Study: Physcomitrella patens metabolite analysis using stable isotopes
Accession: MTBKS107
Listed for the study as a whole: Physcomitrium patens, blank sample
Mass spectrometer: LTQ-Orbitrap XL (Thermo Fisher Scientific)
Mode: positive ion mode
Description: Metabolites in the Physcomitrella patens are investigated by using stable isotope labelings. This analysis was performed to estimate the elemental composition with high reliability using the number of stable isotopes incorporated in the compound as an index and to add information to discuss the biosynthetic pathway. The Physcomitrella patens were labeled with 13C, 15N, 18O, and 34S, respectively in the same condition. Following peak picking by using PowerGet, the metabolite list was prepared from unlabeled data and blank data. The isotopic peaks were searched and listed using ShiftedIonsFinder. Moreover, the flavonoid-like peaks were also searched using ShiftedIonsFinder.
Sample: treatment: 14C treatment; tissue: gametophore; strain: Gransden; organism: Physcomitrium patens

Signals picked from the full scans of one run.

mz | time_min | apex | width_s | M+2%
158.003 | 0.39 | 3.4e5 | 23 | -
186.956 | 0.39 | 2.4e5 | 82 | -
158.961 | 0.55 | 3.0e5 | 77 | -
171.149 | 0.94 | 1.6e5 | 66 | -
158.003 | 0.98 | 3.3e5 | 20 | -
158.003 | 1.07 | 2.7e5 | 18 | -
182.985 | 1.36 | 1.9e5 | 13 | -
182.985 | 1.79 | 1.9e5 | 31 | -
158.961 | 1.79 | 1.8e5 | 28 | -
195.088 | 1.79 | 1.6e5 | 110 | -
171.149 | 2.00 | 1.4e5 | 20 | -
182.985 | 2.13 | 1.9e5 | 20 | -
158.003 | 2.22 | 2.6e5 | 36 | -
158.003 | 2.56 | 2.1e5 | 36 | -
195.088 | 2.77 | 1.6e5 | 41 | -
195.088 | 3.89 | 1.6e5 | 105 | -
171.149 | 4.01 | 1.4e5 | 91 | -
232.980 | 4.06 | 1.9e5 | 180 | 4
112.006 | 4.62 | 1.5e5 | 7 | -
149.953 | 4.67 | 6.7e5 | 5 | -
151.950 | 4.67 | 3.8e5 | 5 | -
283.026 | 4.67 | 2.1e5 | 12 | -
170.047 | 4.67 | 1.8e5 | 24 | -
187.082 | 4.72 | 1.5e5 | 26 | 13
132.998 | 4.75 | 7.0e5 | 20 | -
200.973 | 4.75 | 5.1e5 | 19 | -
423.955 | 4.75 | 4.3e5 | 17 | -
308.955 | 4.75 | 3.9e5 | 21 | 14
309.974 | 4.75 | 3.5e5 | 17 | -
157.015 | 4.75 | 3.3e5 | 20 | -
424.956 | 4.75 | 2.2e5 | 14 | -
268.948 | 4.75 | 2.1e5 | 17 | -
202.971 | 4.75 | 1.5e5 | 19 | -
304.960 | 4.77 | 9.9e5 | 21 | 71
111.009 | 4.77 | 9.6e5 | 9 | 4
152.038 | 4.77 | 8.9e5 | 20 | 16
197.041 | 4.77 | 7.2e5 | 20 | 14
267.929 | 4.77 | 5.9e5 | 21 | 14
114.988 | 4.77 | 3.4e5 | 14 | 14
337.969 | 4.77 | 2.3e5 | 15 | -
425.952 | 4.77 | 2.2e5 | 14 | 21
382.928 | 4.77 | 1.8e5 | 14 | 48
171.043 | 4.77 | 1.7e5 | 24 | -
174.025 | 4.77 | 1.7e5 | 20 | -
123.040 | 4.77 | 1.6e5 | 22 | 21
349.919 | 4.77 | 1.5e5 | 21 | 85
218.984 | 4.80 | 3.3e5 | 19 | 36
170.066 | 4.80 | 1.6e5 | 19 | -
105.003 | 4.82 | 3.6e5 | 20 | -
170.041 | 4.85 | 2.0e5 | 24 | -
244.166 | 4.87 | 4.6e5 | 23 | -
281.944 | 4.93 | 3.3e5 | 22 | 65
235.180 | 4.93 | 2.9e5 | 15 | -
240.917 | 4.93 | 2.1e5 | 22 | -
167.963 | 4.96 | 1.8e5 | 14 | -
194.975 | 4.99 | 7.1e5 | 22 | 3
152.951 | 4.99 | 1.6e5 | 26 | -
153.948 | 5.02 | 7.1e5 | 26 | 4
126.937 | 5.02 | 2.1e5 | 26 | -
147.113 | 5.07 | 1.9e5 | 9 | -
148.116 | 5.14 | 4.6e5 | 6 | -
141.959 | 5.14 | 1.8e5 | 24 | -
149.120 | 5.17 | 2.1e5 | 8 | -
130.086 | 5.17 | 1.4e5 | 12 | -
165.077 | 5.24 | 2.0e5 | 14 | -
156.077 | 5.28 | 1.8e5 | 13 | -
386.722 | 5.31 | 9.6e5 | 5 | -
214.840 | 5.31 | 8.7e5 | 5 | -
470.683 | 5.31 | 8.1e5 | 5 | -
554.644 | 5.31 | 6.6e5 | 5 | -
124.923 | 5.31 | 5.8e5 | 8 | -
298.802 | 5.31 | 5.2e5 | 7 | -
196.868 | 5.31 | 4.5e5 | 5 | -
472.681 | 5.31 | 4.0e5 | 8 | -
556.642 | 5.31 | 3.8e5 | 5 | -
280.830 | 5.31 | 3.6e5 | 7 | -
638.606 | 5.31 | 3.5e5 | 5 | -
464.727 | 5.34 | 7.7e5 | 9 | -
382.763 | 5.34 | 4.2e5 | 9 | -
466.725 | 5.34 | 3.2e5 | 9 | -
364.791 | 5.34 | 2.9e5 | 7 | -
722.567 | 5.34 | 2.7e5 | 7 | -
448.753 | 5.34 | 2.3e5 | 9 | -
806.528 | 5.34 | 2.2e5 | 7 | -
724.565 | 5.34 | 2.1e5 | 7 | -
532.714 | 5.34 | 2.1e5 | 9 | -
640.603 | 5.34 | 1.8e5 | 7 | -
808.526 | 5.34 | 1.8e5 | 7 | -
548.688 | 5.36 | 7.2e5 | 9 | 51
632.649 | 5.36 | 5.5e5 | 11 | -
716.611 | 5.36 | 4.5e5 | 9 | 64
800.572 | 5.36 | 3.8e5 | 9 | -
634.647 | 5.36 | 3.3e5 | 7 | -
884.534 | 5.36 | 2.8e5 | 9 | 91
802.570 | 5.36 | 2.8e5 | 9 | -
616.675 | 5.36 | 2.1e5 | 9 | -
202.030 | 5.36 | 1.9e5 | 20 | -
140.011 | 5.36 | 1.8e5 | 23 | -
784.598 | 5.36 | 1.7e5 | 9 | -
700.637 | 5.36 | 1.7e5 | 9 | -
868.560 | 5.36 | 1.6e5 | 11 | -
970.496 | 5.39 | 2.0e5 | 14 | -
968.498 | 5.39 | 1.8e5 | 19 | -
778.642 | 5.42 | 4.5e5 | 9 | 65
913.570 | 5.42 | 1.6e5 | 7 | -
871.589 | 5.42 | 1.5e5 | 7 | -
122.922 | 5.42 | 1.4e5 | 15 | -
274.873 | 5.45 | 9.4e5 | 10 | -
878.577 | 5.45 | 7.9e5 | 9 | 84
526.758 | 5.45 | 7.5e5 | 9 | -
442.796 | 5.45 | 6.4e5 | 10 | -
358.835 | 5.45 | 6.1e5 | 10 | -
190.912 | 5.45 | 5.7e5 | 12 | -
610.719 | 5.45 | 5.5e5 | 9 | -
694.681 | 5.45 | 4.8e5 | 9 | 60
962.539 | 5.45 | 4.7e5 | 7 | -
964.537 | 5.45 | 4.5e5 | 7 | 35
342.106 | 5.45 | 3.8e5 | 9 | -
862.603 | 5.45 | 3.7e5 | 9 | 71
380.062 | 5.45 | 3.6e5 | 12 | -
546.728 | 5.45 | 3.3e5 | 9 | -
418.018 | 5.45 | 3.2e5 | 9 | -
304.150 | 5.45 | 2.8e5 | 9 | -
528.756 | 5.45 | 2.8e5 | 9 | -
294.844 | 5.45 | 2.7e5 | 12 | -
1048.498 | 5.45 | 2.6e5 | 7 | -
612.717 | 5.45 | 2.6e5 | 9 | -
948.563 | 5.45 | 2.6e5 | 7 | -
946.565 | 5.45 | 2.5e5 | 7 | -
444.794 | 5.45 | 2.5e5 | 10 | -
1046.500 | 5.45 | 2.4e5 | 7 | -
837.596 | 5.45 | 2.3e5 | 7 | -
501.980 | 5.45 | 2.2e5 | 7 | -
714.650 | 5.45 | 2.1e5 | 9 | -
336.949 | 5.45 | 2.1e5 | 9 | -
921.557 | 5.45 | 2.0e5 | 7 | -
882.572 | 5.45 | 1.9e5 | 7 | -
630.689 | 5.45 | 1.9e5 | 9 | -
829.609 | 5.45 | 1.8e5 | 7 | -
669.902 | 5.45 | 1.8e5 | 7 | -
106.951 | 5.45 | 1.8e5 | 17 | -
360.833 | 5.45 | 1.8e5 | 10 | -
752.635 | 5.45 | 1.8e5 | 7 | -
1030.527 | 5.45 | 1.8e5 | 7 | -
276.871 | 5.45 | 1.7e5 | 12 | -
787.628 | 5.45 | 1.7e5 | 7 | -
381.066 | 5.45 | 1.7e5 | 7 | -
343.110 | 5.45 | 1.6e5 | 9 | -
305.154 | 5.45 | 1.5e5 | 7 | -
1132.460 | 5.45 | 1.5e5 | 7 | -
746.646 | 5.45 | 1.4e5 | 7 | -
168.930 | 5.48 | 1.8e5 | 22 | -
632.659 | 5.51 | 7.3e5 | 10 | -
466.734 | 5.51 | 6.4e5 | 8 | -
550.695 | 5.51 | 5.5e5 | 8 | -
806.548 | 5.51 | 5.0e5 | 8 | -
724.584 | 5.51 | 4.1e5 | 8 | -
808.546 | 5.51 | 3.8e5 | 7 | -
364.801 | 5.51 | 3.5e5 | 8 | -
890.509 | 5.51 | 3.1e5 | 5 | -
418.730 | 5.51 | 1.9e5 | 8 | -
532.723 | 5.51 | 1.9e5 | 8 | -
636.642 | 5.51 | 1.5e5 | 10 | -
382.773 | 5.54 | 8.8e5 | 10 | -
600.669 | 5.54 | 7.1e5 | 8 | -
722.586 | 5.54 | 6.0e5 | 7 | -
518.705 | 5.54 | 5.8e5 | 7 | -
608.633 | 5.54 | 4.7e5 | 10 | -
684.630 | 5.54 | 4.7e5 | 8 | -
638.625 | 5.54 | 3.9e5 | 7 | -
280.839 | 5.54 | 3.2e5 | 8 | -
860.517 | 5.54 | 2.6e5 | 8 | -
158.922 | 5.54 | 2.5e5 | 8 | -
706.611 | 5.54 | 1.8e5 | 7 | -
298.811 | 5.56 | 9.8e5 | 8 | -
176.894 | 5.56 | 9.4e5 | 8 | -
350.783 | 5.56 | 8.9e5 | 7 | -
434.744 | 5.56 | 8.9e5 | 8 | -
606.635 | 5.56 | 7.7e5 | 7 | -
658.606 | 5.56 | 7.4e5 | 7 | -
312.827 | 5.56 | 6.6e5 | 7 | -
554.663 | 5.56 | 6.0e5 | 8 | -
470.702 | 5.56 | 5.7e5 | 7 | -
690.596 | 5.56 | 5.4e5 | 7 | -
660.604 | 5.56 | 4.5e5 | 7 | -
878.500 | 5.56 | 4.5e5 | 5 | -
774.558 | 5.56 | 3.9e5 | 7 | -
448.761 | 5.56 | 3.9e5 | 8 | -
394.790 | 5.56 | 3.6e5 | 7 | -
258.857 | 5.56 | 3.6e5 | 8 | -
858.519 | 5.56 | 3.2e5 | 7 | -
196.878 | 5.56 | 3.1e5 | 10 | -
692.594 | 5.56 | 2.8e5 | 10 | -
738.599 | 5.56 | 2.8e5 | 7 | -
840.544 | 5.56 | 2.6e5 | 5 | -
342.819 | 5.56 | 2.6e5 | 8 | -
776.556 | 5.56 | 2.5e5 | 8 | -
581.648 | 5.56 | 1.7e5 | 7 | -
590.661 | 5.56 | 1.7e5 | 7 | -
592.638 | 5.56 | 1.5e5 | 7 | -
674.623 | 5.56 | 1.5e5 | 7 | -
950.445 | 5.56 | 1.4e5 | 7 | -
286.784 | 5.62 | 1.0e6 | 5 | -
454.707 | 5.62 | 6.4e5 | 8 | -
538.668 | 5.62 | 5.1e5 | 7 | -
288.782 | 5.62 | 4.0e5 | 5 | -
622.630 | 5.62 | 3.4e5 | 8 | 91
540.667 | 5.62 | 3.2e5 | 7 | -
446.676 | 5.62 | 3.0e5 | 7 | -
248.828 | 5.62 | 2.8e5 | 9 | -
698.560 | 5.62 | 2.4e5 | 7 | -
782.522 | 5.62 | 2.4e5 | 7 | -
706.591 | 5.62 | 2.3e5 | 5 | -
764.529 | 5.62 | 1.4e5 | 8 | -
364.780 | 5.65 | 8.9e5 | 7 | -
448.741 | 5.65 | 7.3e5 | 7 | -
524.671 | 5.65 | 7.2e5 | 5 | -
344.722 | 5.65 | 6.1e5 | 5 | -
190.163 | 5.65 | 5.7e5 | 7 | -
522.674 | 5.65 | 5.6e5 | 10 | -
366.777 | 5.65 | 5.5e5 | 7 | -
198.854 | 5.65 | 4.1e5 | 7 | -
348.717 | 5.65 | 3.8e5 | 5 | -
360.717 | 5.65 | 3.5e5 | 7 | -
284.814 | 5.65 | 3.3e5 | 7 | -
264.845 | 5.65 | 2.8e5 | 7 | -
610.631 | 5.65 | 1.7e5 | 5 | -
322.761 | 5.65 | 1.6e5 | 7 | -
227.116 | 5.65 | 1.6e5 | 8 | -
262.758 | 5.68 | 9.1e5 | 7 | -
260.761 | 5.68 | 8.6e5 | 7 | -
188.825 | 5.68 | 7.3e5 | 7 | -
336.691 | 5.68 | 6.0e5 | 7 | -
338.688 | 5.68 | 3.3e5 | 7 | -
264.755 | 5.68 | 3.0e5 | 5 | -
250.132 | 5.68 | 3.0e5 | 5 | -
116.891 | 5.68 | 2.6e5 | 7 | -
191.166 | 5.68 | 2.6e5 | 9 | -
194.033 | 5.68 | 1.8e5 | 10 | -
204.870 | 5.68 | 1.7e5 | 7 | -
176.122 | 5.71 | 8.6e5 | 5 | -
282.905 | 5.71 | 7.4e5 | 5 | -
199.127 | 5.71 | 7.1e5 | 5 | -
358.835 | 5.71 | 3.1e5 | 7 | -
283.909 | 5.71 | 2.8e5 | 5 | -
432.768 | 5.71 | 2.4e5 | 7 | -
302.988 | 5.71 | 2.3e5 | 9 | -
177.126 | 5.71 | 2.2e5 | 5 | -
200.130 | 5.71 | 2.0e5 | 5 | -
506.700 | 5.71 | 1.6e5 | 5 | -
209.976 | 5.74 | 7.3e5 | 7 | -
219.027 | 5.74 | 6.3e5 | 10 | -
209.957 | 5.74 | 6.0e5 | 8 | -
344.905 | 5.74 | 4.8e5 | 5 | -
156.077 | 5.74 | 3.3e5 | 12 | -
173.015 | 5.74 | 3.1e5 | 7 | -
342.010 | 5.74 | 2.7e5 | 5 | -
210.960 | 5.74 | 1.9e5 | 7 | -
222.029 | 5.76 | 9.4e5 | 7 | -
306.950 | 5.76 | 7.2e5 | 7 | -
345.889 | 5.76 | 5.2e5 | 7 | -
107.053 | 5.76 | 2.7e5 | 8 | -
442.882 | 5.76 | 2.0e5 | 5 | -
307.934 | 5.79 | 5.1e5 | 8 | -
185.077 | 5.79 | 4.4e5 | 8 | -
310.829 | 5.79 | 4.2e5 | 8 | -
272.873 | 5.79 | 4.0e5 | 8 | -
136.052 | 5.79 | 3.5e5 | 8 | -
116.034 | 5.79 | 3.1e5 | 11 | -
172.001 | 5.79 | 2.2e5 | 10 | -
320.006 | 5.79 | 2.2e5 | 8 | -
404.927 | 5.79 | 2.0e5 | 6 | -
317.086 | 5.79 | 1.7e5 | 6 | -
443.867 | 5.79 | 1.5e5 | 6 | -
320.965 | 5.82 | 6.9e5 | 8 | -
418.942 | 5.82 | 6.6e5 | 8 | 13
187.039 | 5.82 | 3.9e5 | 6 | -
321.969 | 5.82 | 3.7e5 | 8 | -
144.048 | 5.82 | 3.3e5 | 8 | -
554.875 | 5.82 | 3.0e5 | 8 | -
187.031 | 5.82 | 2.6e5 | 8 | -
456.898 | 5.82 | 2.6e5 | 8 | -
223.992 | 5.82 | 1.9e5 | 8 | -
358.921 | 5.82 | 1.5e5 | 8 | -
293.146 | 5.84 | 7.2e5 | 6 | -
294.149 | 5.84 | 6.0e5 | 8 | -
331.102 | 5.84 | 3.5e5 | 6 | -
222.988 | 5.84 | 3.4e5 | 9 | -
332.105 | 5.84 | 3.3e5 | 6 | -
295.152 | 5.84 | 3.2e5 | 8 | -
132.057 | 5.84 | 3.2e5 | 8 | -
516.919 | 5.84 | 3.1e5 | 8 | -
167.022 | 5.84 | 2.8e5 | 8 | -
527.056 | 5.84 | 2.7e5 | 6 | -
429.079 | 5.84 | 2.2e5 | 6 | -
528.059 | 5.84 | 2.1e5 | 6 | -
430.082 | 5.84 | 1.9e5 | 6 | -
566.015 | 5.84 | 1.9e5 | 6 | -
467.035 | 5.84 | 1.9e5 | 6 | -
565.011 | 5.84 | 1.8e5 | 6 | -
468.038 | 5.84 | 1.5e5 | 6 | -
168.025 | 5.84 | 1.5e5 | 8 | -
147.073 | 5.87 | 1.7e5 | 8 | -
265.104 | 5.89 | 8.8e5 | 11 | -
401.045 | 5.89 | 6.0e5 | 9 | -
394.043 | 5.89 | 3.1e5 | 8 | -
395.047 | 5.89 | 1.6e5 | 6 | -
565.193 | 5.92 | 9.7e5 | 8 | 37
522.215 | 5.92 | 6.8e5 | 8 | -
297.069 | 5.92 | 6.1e5 | 9 | -
265.098 | 5.92 | 5.8e5 | 9 | -
627.194 | 5.92 | 4.8e5 | 6 | -
339.044 | 5.92 | 4.7e5 | 9 | 39
265.123 | 5.92 | 4.7e5 | 12 | -
523.218 | 5.92 | 3.9e5 | 8 | -
265.137 | 5.92 | 2.8e5 | 12 | -
265.087 | 5.92 | 2.5e5 | 12 | -
265.140 | 5.92 | 1.8e5 | 8 | -
265.081 | 5.92 | 1.7e5 | 11 | -
133.558 | 5.94 | 4.8e5 | 9 | -
404.188 | 5.94 | 2.8e5 | 8 | -
133.055 | 5.94 | 2.0e5 | 11 | -
235.105 | 5.94 | 1.8e5 | 6 | -
198.192 | 5.94 | 1.5e5 | 14 | -
120.064 | 5.94 | 1.5e5 | 11 | -
265.102 | 5.97 | 9.6e5 | 9 | -
265.095 | 5.97 | 5.4e5 | 9 | 13
102.055 | 5.97 | 4.7e5 | 11 | -
265.132 | 5.97 | 4.5e5 | 11 | -
265.093 | 5.97 | 2.9e5 | 11 | 24
123.079 | 5.97 | 2.7e5 | 6 | -
265.078 | 5.97 | 2.5e5 | 8 | -
134.559 | 5.97 | 2.5e5 | 9 | -
265.144 | 5.97 | 2.4e5 | 11 | -
265.135 | 5.97 | 2.4e5 | 12 | -
265.157 | 5.97 | 1.7e5 | 12 | -
265.054 | 5.97 | 1.5e5 | 11 | -
105.110 | 5.99 | 6.9e5 | 9 | -
235.021 | 5.99 | 4.1e5 | 8 | -
177.087 | 5.99 | 3.0e5 | 11 | -
103.058 | 5.99 | 1.8e5 | 12 | -
391.182 | 5.99 | 1.6e5 | 9 | -
238.049 | 6.02 | 2.0e5 | 8 | -
186.016 | 6.04 | 5.7e5 | 8 | -
187.020 | 6.04 | 2.6e5 | 8 | -
366.063 | 6.04 | 1.9e5 | 5 | -
338.015 | 6.04 | 1.5e5 | 8 | -
302.066 | 6.07 | 5.6e5 | 11 | -
296.117 | 6.07 | 3.3e5 | 8 | -
295.114 | 6.07 | 3.3e5 | 9 | -
303.069 | 6.07 | 2.0e5 | 9 | -
297.120 | 6.07 | 1.5e5 | 9 | -
524.203 | 6.10 | 1.0e6 | 9 | -
525.206 | 6.10 | 8.6e5 | 6 | -
523.200 | 6.10 | 6.4e5 | 6 | -
526.210 | 6.10 | 5.7e5 | 11 | -
178.065 | 6.10 | 4.0e5 | 8 | -
527.213 | 6.10 | 3.3e5 | 11 | 20
562.159 | 6.10 | 1.9e5 | 9 | -
563.162 | 6.10 | 1.9e5 | 8 | -
134.056 | 6.15 | 9.1e5 | 5 | -
105.074 | 6.15 | 7.1e5 | 8 | -
148.080 | 6.15 | 6.4e5 | 8 | -
440.165 | 6.15 | 1.9e5 | 8 | -
106.077 | 6.15 | 1.4e5 | 6 | -
324.115 | 6.17 | 9.5e5 | 14 | -
280.125 | 6.17 | 9.3e5 | 7 | -
325.118 | 6.17 | 7.5e5 | 14 | -
281.129 | 6.17 | 7.0e5 | 7 | -
117.030 | 6.17 | 5.4e5 | 12 | -
323.131 | 6.17 | 4.1e5 | 7 | -
135.040 | 6.17 | 3.4e5 | 10 | -
439.161 | 6.17 | 3.2e5 | 8 | -
326.122 | 6.17 | 3.1e5 | 14 | 7
324.134 | 6.17 | 3.1e5 | 8 | -
282.132 | 6.17 | 2.9e5 | 7 | -
438.158 | 6.17 | 2.8e5 | 10 | -
296.134 | 6.17 | 2.0e5 | 7 | -
119.090 | 6.20 | 2.7e5 | 7 | -
267.127 | 6.20 | 2.2e5 | 22 | -
264.130 | 6.20 | 2.0e5 | 7 | -
118.033 | 6.20 | 1.7e5 | 10 | -
204.087 | 6.23 | 4.5e5 | 10 | -
217.024 | 6.23 | 2.8e5 | 19 | -
217.016 | 6.23 | 2.5e5 | 19 | -
177.068 | 6.23 | 2.4e5 | 7 | 107
136.063 | 6.23 | 2.3e5 | 9 | -
177.057 | 6.23 | 2.3e5 | 12 | -
177.066 | 6.23 | 1.7e5 | 14 | -
178.068 | 6.23 | 1.5e5 | 12 | -
706.229 | 6.26 | 1.0e6 | 9 | 36
705.226 | 6.26 | 6.6e5 | 9 | -
1059.342 | 6.26 | 4.3e5 | 7 | 35
882.284 | 6.26 | 3.7e5 | 7 | 79
304.162 | 6.26 | 3.2e5 | 9 | -
1058.339 | 6.26 | 2.4e5 | 7 | -
153.076 | 6.26 | 2.4e5 | 14 | -
970.813 | 6.26 | 1.9e5 | 7 | -
881.280 | 6.26 | 1.5e5 | 9 | -
121.072 | 6.29 | 7.5e5 | 5 | -
